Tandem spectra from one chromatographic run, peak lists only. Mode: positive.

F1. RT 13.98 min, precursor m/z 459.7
403.6[100.00] 347.5[45.09] 459.7[31.27] 291.4[29.32] 404.6[25.37] 348.5[7.38] 429.7[6.01] 173.5[5.61] 383.7[4.67] 319.6[4.19] 351.6[3.79] 203.3[3.78] 109.2[3.23] 459.8[2.96] 231.4[2.84] 292.4[2.70] 189.3[2.58] 459.8[2.43] 95.2[2.30] 121.2[2.29] 329.6[2.26] 410.7[2.21]

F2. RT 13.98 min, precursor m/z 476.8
403.6[100.00] 459.7[73.68] 460.7[26.10] 347.5[23.68] 404.6[20.09] 173.5[18.92] 476.8[13.29] 348.5[7.73] 291.4[6.83] 95.2[6.29] 199.3[5.71] 109.2[5.40] 403.6[5.31] 476.8[4.02] 97.2[3.76] 141.2[3.47] 204.7[3.33] 202.8[3.16] 243.4[3.01] 84.2[2.95] 328.3[2.95] 139.2[2.93]

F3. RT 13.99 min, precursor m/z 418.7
201.3[100.00] 401.6[60.79] 129.2[36.99] 173.5[33.81] 111.2[24.35] 169.3[16.33] 81.2[16.05] 147.2[15.97] 329.5[15.86] 183.3[14.61] 402.6[14.53] 171.3[14.21] 183.3[13.21] 101.2[10.53] 147.3[9.89] 202.3[9.53] 379.9[5.97] 359.7[5.09] 89.1[5.08] 130.0[4.76] 399.0[4.71] 288.0[4.60]

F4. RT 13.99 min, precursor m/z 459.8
403.6[100.00] 347.5[48.83] 291.4[40.48] 404.6[37.26] 429.7[33.64] 319.6[32.42] 459.7[28.91] 383.7[24.33] 231.4[21.70] 351.6[20.90] 189.3[16.48] 348.5[16.14] 245.4[15.98] 347.6[14.61] 135.3[14.22] 95.2[12.50] 203.3[12.49] 329.6[12.41] 109.2[12.05] 379.7[10.36] 443.8[7.48] 410.7[6.93]

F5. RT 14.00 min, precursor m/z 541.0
89.1[100.00] 133.2[87.70] 327.5[69.14] 523.9[38.92] 524.9[25.88] 177.3[24.85] 541.0[20.80] 328.5[15.70] 130.2[11.73] 71.2[11.44] 85.2[9.28] 173.5[7.79] 134.2[6.04] 90.2[5.14] 285.6[5.04] 239.4[5.00] 283.5[4.98] 117.2[4.45] 221.4[4.30]

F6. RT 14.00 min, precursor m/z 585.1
89.1[100.00] 133.2[84.96] 371.6[80.03] 585.1[36.65] 177.3[30.54] 568.0[26.86] 372.6[15.41] 569.0[10.08] 173.5[7.42] 134.2[7.13] 221.4[5.75] 327.5[5.47] 283.5[5.18] 130.2[4.64] 87.1[4.61] 85.2[4.50] 90.2[4.08] 97.2[3.91] 285.6[3.43] 585.0[2.20]

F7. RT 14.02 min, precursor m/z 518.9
159.2[100.00] 381.7[59.57] 382.7[19.75] 160.2[8.44] 265.5[5.57] 441.8[5.08] 117.2[2.17] 442.8[2.15] 95.2[2.14]

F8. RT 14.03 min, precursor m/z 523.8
523.8[100.00] 463.8[33.40] 464.8[15.69] 365.6[8.41] 403.7[6.13] 381.7[4.46] 181.2[2.42] 163.2[2.39] 327.6[2.31] 404.7[1.94] 366.6[1.91] 382.7[1.74] 173.5[1.64] 159.2[1.44] 524.1[0.85]

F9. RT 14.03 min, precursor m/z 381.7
381.7[100.00] 95.2[25.83] 83.2[22.50] 81.2[22.02] 69.1[20.86] 109.2[18.90] 67.1[18.35] 265.5[18.27] 173.5[16.22] 97.2[15.67] 195.3[15.11] 121.2[11.85] 135.3[10.28] 89.1[10.10] 133.2[8.28] 123.2[7.25] 196.3[7.19] 340.7[3.78] 364.7[3.26] 365.7[2.94] 334.0[2.42] 268.0[2.38]

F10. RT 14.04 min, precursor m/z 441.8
159.2[100.00] 381.7[62.35] 97.2[20.84] 109.2[19.54] 173.5[19.46] 95.2[18.74] 81.2[18.24] 83.2[17.24] 69.1[16.08] 123.2[15.89] 135.3[13.98] 89.1[13.44] 121.2[11.75] 382.7[11.38] 441.8[10.63] 173.5[10.53] 265.5[9.30] 117.2[9.27] 111.2[8.15] 441.7[7.48] 248.1[5.31] 183.1[5.02]

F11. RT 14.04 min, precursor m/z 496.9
283.5[100.00] 89.1[97.61] 133.2[75.83] 479.9[51.56] 177.3[25.49] 480.9[19.98] 71.2[14.55] 284.5[13.49] 496.9[12.73] 130.2[11.76] 85.2[9.05] 195.3[5.91] 285.6[5.73] 239.4[5.42] 134.2[4.57] 90.2[4.14] 173.5[4.12] 73.1[3.88] 329.6[3.34] 429.8[2.76] 447.8[2.45]

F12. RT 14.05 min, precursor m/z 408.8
195.3[100.00] 89.1[96.97] 391.7[75.83] 133.2[48.34] 71.2[18.79] 392.7[16.89] 85.2[11.02] 177.3[10.93] 151.2[8.17] 107.2[7.10] 196.3[5.74] 285.6[4.17] 130.2[4.15] 173.5[3.33] 97.2[2.86] 90.2[2.45] 73.1[2.39] 83.2[2.24]

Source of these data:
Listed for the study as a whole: Synechococcus, environmental samples
MS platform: Orbitrap ID-X
Study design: Interlaboratory comparison of LC-MS analysis of marine dissolved organic matter and algal extracts. Samples include algal extracts (A), a mixture (M), and dilutions/mixtures thereof, with blanks and QC mixes measured in triplicate in positive mode.
Extract: PPL solid-phase extraction
Method: Orbitrap ID-X, positive mode, MS2
Data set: DOM Interlab-LCMS 2021 - lab13
MassIVE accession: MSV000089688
